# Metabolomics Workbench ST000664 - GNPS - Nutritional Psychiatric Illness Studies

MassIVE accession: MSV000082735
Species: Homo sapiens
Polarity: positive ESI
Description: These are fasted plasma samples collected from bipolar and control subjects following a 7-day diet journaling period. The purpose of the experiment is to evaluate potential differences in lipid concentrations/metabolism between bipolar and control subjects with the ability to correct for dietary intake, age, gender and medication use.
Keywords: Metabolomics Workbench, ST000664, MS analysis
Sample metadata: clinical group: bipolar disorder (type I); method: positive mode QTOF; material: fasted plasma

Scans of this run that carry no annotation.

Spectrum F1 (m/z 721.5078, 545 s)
s (above 30% of base peak):
634.645
m (5-30%):
686.611,647.450,622.648,616.636,604.640,580.534,451.224,397.274,370.354,369.359,266.281,59.063
w (below 5%):
719.180,662.569,576.520,441.293,381.184,368.388,284.303,184.071

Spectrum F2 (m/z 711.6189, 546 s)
s (above 30% of base peak):
711.617,59.063
m (5-30%):
635.653
w (below 5%):
709.400,653.650,651.495,60.065

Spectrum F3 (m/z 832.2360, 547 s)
s (above 30% of base peak):
832.233
m (5-30%):
503.105,355.069,281.052
w (below 5%):
815.216,797.629,773.523,772.593,772.483,649.522,596.602,577.121,429.089,415.036,400.998,341.017,326.966,299.062,295.101,266.999,221.086,207.032,184.076

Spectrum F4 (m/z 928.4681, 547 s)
s (above 30% of base peak):
928.481
m (5-30%):
901.471
w (below 5%):
911.751,893.626,871.445,870.750,870.456,870.428,870.408,869.644,869.602,868.658,868.612,868.484,866.630,849.543,847.566,846.356,843.460,843.427,843.376,831.559,831.503,686.633,631.500,629.475,601.532,59.063

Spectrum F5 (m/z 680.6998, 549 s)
s (above 30% of base peak):
680.700,663.450,607.388
m (5-30%):
645.564,551.325,495.266,369.351,59.063
w (below 5%):
662.672,621.046,439.199,427.002

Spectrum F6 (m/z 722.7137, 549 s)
s (above 30% of base peak):
722.709
m (5-30%):
59.063
w (below 5%):
705.502,704.684,686.667,671.559,664.663,646.647,628.630,623.650,607.571,605.632,561.480,522.529,477.392,465.400,463.393,425.360,423.348,369.351,264.269

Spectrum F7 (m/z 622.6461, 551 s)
s (above 30% of base peak):
622.646
m (5-30%):
604.636,354.372,268.299
w (below 5%):
620.658,604.690,371.051,340.356,286.311,282.318,254.285

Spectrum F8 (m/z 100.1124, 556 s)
s (above 30% of base peak):
100.114,83.088,55.057

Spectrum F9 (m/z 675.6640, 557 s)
s (above 30% of base peak):
640.623,360.351
m (5-30%):
675.658,658.636,642.669,642.480,642.283,642.067,641.691,638.578
w (below 5%):
642.883,281.284

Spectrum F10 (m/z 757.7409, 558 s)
s (above 30% of base peak):
757.743,100.114
m (5-30%):
697.586,675.590,337.244
w (below 5%):
338.245,83.087

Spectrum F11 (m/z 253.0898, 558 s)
s (above 30% of base peak):
195.037,116.969,59.063
m (5-30%):
253.091,134.980
w (below 5%):
152.989,114.953,88.937

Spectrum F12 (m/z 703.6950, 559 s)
s (above 30% of base peak):
703.689,184.075
m (5-30%):
685.568,615.478,509.305,344.261
w (below 5%):
685.522,509.453,509.276,335.211,86.100

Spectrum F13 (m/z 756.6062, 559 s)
s (above 30% of base peak):
756.606,696.582
m (5-30%):
337.242
w (below 5%):
397.295,355.255,100.113

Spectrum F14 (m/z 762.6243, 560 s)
s (above 30% of base peak):
680.619,465.393
m (5-30%):
702.604,601.518,573.489,545.456,519.438,491.410,463.376
w (below 5%):
745.631

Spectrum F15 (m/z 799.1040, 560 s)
s (above 30% of base peak):
605.074,411.047,217.018
m (5-30%):
799.102
w (below 5%):
587.064,393.037

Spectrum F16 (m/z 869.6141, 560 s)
s (above 30% of base peak):
869.616,675.586,217.017

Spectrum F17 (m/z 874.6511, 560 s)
s (above 30% of base peak):
874.646,680.620,217.018

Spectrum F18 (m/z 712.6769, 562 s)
s (above 30% of base peak):
695.589,495.433,59.062
m (5-30%):
694.687,677.616,635.592,607.574,607.547,553.520,551.481,525.484,523.481,509.447,481.429,467.399,467.381,466.399,441.391,439.384,439.366,438.376,412.366,412.352,411.328,383.326,369.342,88.076,60.065

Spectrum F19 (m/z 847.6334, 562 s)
s (above 30% of base peak):
847.634,195.036
m (5-30%):
680.611,116.969
w (below 5%):
830.665,801.629,787.623,787.595,680.652,662.596

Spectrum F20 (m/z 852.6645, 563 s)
s (above 30% of base peak):
852.669,195.036
m (5-30%):
658.648
w (below 5%):
817.659,767.611,116.969

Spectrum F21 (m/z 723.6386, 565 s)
s (above 30% of base peak):
723.635
m (5-30%):
663.526,636.663,59.063
w (below 5%):
706.506,705.695,688.634,663.451,618.658,608.569,607.387,379.257,341.236,323.225,268.299

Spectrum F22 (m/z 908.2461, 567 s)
s (above 30% of base peak):
908.257,599.503,597.487
m (5-30%):
891.694,601.514,431.083,429.088,355.069
w (below 5%):
905.808,891.739,891.208,873.688,846.451,714.679,613.481,611.490,611.460,601.539,595.469,573.480,503.102,430.096,357.073,356.076,341.020,337.272,281.047,221.084

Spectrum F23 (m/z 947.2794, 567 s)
s (above 30% of base peak):
947.290
m (5-30%):
572.331,571.331,570.331
w (below 5%):
944.263,930.660,930.631,912.636,912.581,911.663,911.619,887.533,569.326,556.302,555.311,484.402,484.384,483.404,483.375,473.227,361.316,360.319,359.313,359.300,342.310,341.306,267.266,59.063

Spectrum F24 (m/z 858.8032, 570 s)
s (above 30% of base peak):
547.472
m (5-30%):
841.691,575.503,549.487,195.036
w (below 5%):
613.490,601.516,599.501

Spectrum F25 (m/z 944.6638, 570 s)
s (above 30% of base peak):
569.331,359.316
m (5-30%):
944.658,927.649,625.465,597.433,553.303,483.386,471.224,427.247,341.306
w (below 5%):
927.601,909.777,909.630,389.140

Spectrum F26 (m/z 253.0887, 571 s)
s (above 30% of base peak):
195.037,116.969,59.063
m (5-30%):
253.089,134.980
w (below 5%):
152.990

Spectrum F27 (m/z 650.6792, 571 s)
s (above 30% of base peak):
650.675,632.658
m (5-30%):
282.317,268.298,264.271
w (below 5%):
648.591,648.550,614.639,382.406,368.390,300.329,296.325,259.058

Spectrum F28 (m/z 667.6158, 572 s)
s (above 30% of base peak):
649.613,369.351
m (5-30%):
649.594,632.625,464.186,370.370,370.351,313.278,233.254,175.148,149.143,135.121
w (below 5%):
370.379,347.372,247.252,59.062

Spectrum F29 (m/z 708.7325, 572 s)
s (above 30% of base peak):
708.730
m (5-30%):
690.656,649.567,593.558,593.507,589.551,411.356,371.370,370.365,369.340,367.335,59.063
w (below 5%):
690.672,673.590,442.300,393.344,371.350,369.361,165.169

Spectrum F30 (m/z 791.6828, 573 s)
s (above 30% of base peak):
791.680
m (5-30%):
606.555,496.431,492.403
w (below 5%):
774.735,774.651,661.568,648.569,648.546,606.577,605.543,604.543,602.490,574.480,555.427,549.468,521.251,520.506,518.432,518.408,498.445,494.439,491.400,491.386,469.426,195.036,184.071,59.062

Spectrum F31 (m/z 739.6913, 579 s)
s (above 30% of base peak):
663.632,552.503,494.423,466.396,465.390,440.382,439.378,59.063
m (5-30%):
737.304,722.651,721.720,704.560,606.549,578.522,551.497,550.491,524.470,522.457,521.455,496.451,495.444,493.430,468.411,467.401,438.367,437.360,397.368,341.307

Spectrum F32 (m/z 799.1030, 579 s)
s (above 30% of base peak):
605.072,411.047,217.018
m (5-30%):
799.103
w (below 5%):
587.064

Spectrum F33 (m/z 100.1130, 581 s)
s (above 30% of base peak):
100.114,83.088,55.057

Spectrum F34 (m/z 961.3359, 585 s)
s (above 30% of base peak):
961.341,944.788,650.510,649.548,649.517
m (5-30%):
944.727,926.795,925.782,917.852,901.617,857.535,754.522,650.538,649.499,574.623,59.064

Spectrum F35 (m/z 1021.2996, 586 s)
s (above 30% of base peak):
1021.303,195.036
m (5-30%):
1003.778,827.257,743.433,196.040,116.964
w (below 5%):
961.692,961.526,847.653,197.040,59.064

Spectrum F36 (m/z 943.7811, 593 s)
s (above 30% of base peak):
195.036
m (5-30%):
926.737,624.507,623.498,622.494,598.489,597.489,116.970
w (below 5%):
648.500,621.495

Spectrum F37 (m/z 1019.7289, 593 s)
s (above 30% of base peak):
1019.720,195.036
m (5-30%):
899.697
w (below 5%):
959.701,900.689,874.699,873.686,825.673,824.662,116.967

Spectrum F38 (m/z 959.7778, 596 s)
s (above 30% of base peak):
959.775
m (5-30%):
899.670,874.690,59.063
w (below 5%):
956.671,950.753,915.626,901.723,901.682,900.678,900.645,798.674,797.668,195.037

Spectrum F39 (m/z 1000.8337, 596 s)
s (above 30% of base peak):
1000.830,625.464
w (below 5%):
915.696,806.580,285.171,100.112

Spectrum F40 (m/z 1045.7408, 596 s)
s (above 30% of base peak):
1045.741,195.036
m (5-30%):
116.968
w (below 5%):
899.714

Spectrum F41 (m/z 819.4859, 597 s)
s (above 30% of base peak):
602.521,601.518,576.505,574.489,573.487,548.474,547.471,546.459,522.458,521.455,520.444,519.440
m (5-30%):
817.094,802.698,784.682,575.502,545.456,524.472,263.238
w (below 5%):
604.533,550.487,523.467

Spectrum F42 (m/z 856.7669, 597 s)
s (above 30% of base peak):
839.710,599.502,597.487,561.487,559.472
m (5-30%):
821.699,585.487,575.503,571.469,557.454,337.274,261.222
w (below 5%):
853.996,617.509,601.516,583.469,573.483,299.258,263.238

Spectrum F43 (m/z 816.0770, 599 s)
s (above 30% of base peak):
788.898,758.585,577.515,516.509,184.075
m (5-30%):
816.083,798.765,798.092,798.050,758.539,622.032,604.041,575.496,543.441,518.542,518.518,516.536,250.252
w (below 5%):
518.560,185.074

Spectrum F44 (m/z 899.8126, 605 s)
s (above 30% of base peak):
882.752,602.514,601.511,600.504,599.498
m (5-30%):
864.743,604.528,603.524,598.491,597.489
w (below 5%):
896.889,263.236

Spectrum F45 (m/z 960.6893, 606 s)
s (above 30% of base peak):
960.691,875.708
m (5-30%):
902.728,878.728
w (below 5%):
943.819,925.797,925.759,925.718,916.699

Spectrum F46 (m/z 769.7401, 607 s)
s (above 30% of base peak):
552.507,524.475,496.445,495.441
m (5-30%):
580.536,551.501,523.472,468.412,467.409
w (below 5%):
579.531

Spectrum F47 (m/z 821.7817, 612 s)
s (above 30% of base peak):
576.506,575.503,550.491,548.474,547.471,524.474,523.471,522.459,521.456
m (5-30%):
819.100,804.714,604.538,603.535,578.522,577.520,549.488,520.445
w (below 5%):
786.705,519.440,263.238

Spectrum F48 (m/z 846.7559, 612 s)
s (above 30% of base peak):
846.745,829.722,601.513,575.498,573.483,549.482,547.467
m (5-30%):
844.040,811.714,603.528,577.514,551.021,265.253,263.237
w (below 5%):
551.509,339.289,319.264,313.274,285.242,245.226,237.221,211.206

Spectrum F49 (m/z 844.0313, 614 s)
s (above 30% of base peak):
599.504,573.499,547.498,547.471,545.446,544.552,537.488,523.613,509.452,184.075
m (5-30%):
786.595,604.509,598.498,577.510,546.577,518.521,339.279

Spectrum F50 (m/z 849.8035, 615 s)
s (above 30% of base peak):
832.735,604.529,603.527,578.512,577.512,576.500,575.496,574.492,552.497,551.495,550.486,549.481,548.474
m (5-30%):
847.045,814.726,602.520,573.486,554.516,553.509,547.474
w (below 5%):
606.545,601.521,580.527,579.525,520.445,264.242,263.236

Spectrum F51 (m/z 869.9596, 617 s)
s (above 30% of base peak):
852.731,664.633,598.475,597.487,575.498,573.479,572.572,563.509,549.483,535.474,265.276
m (5-30%):
852.692,852.666,811.598,601.510,599.509,589.587,579.521,574.475,571.487,570.549,563.528,551.528,551.504,537.493,509.488,111.116
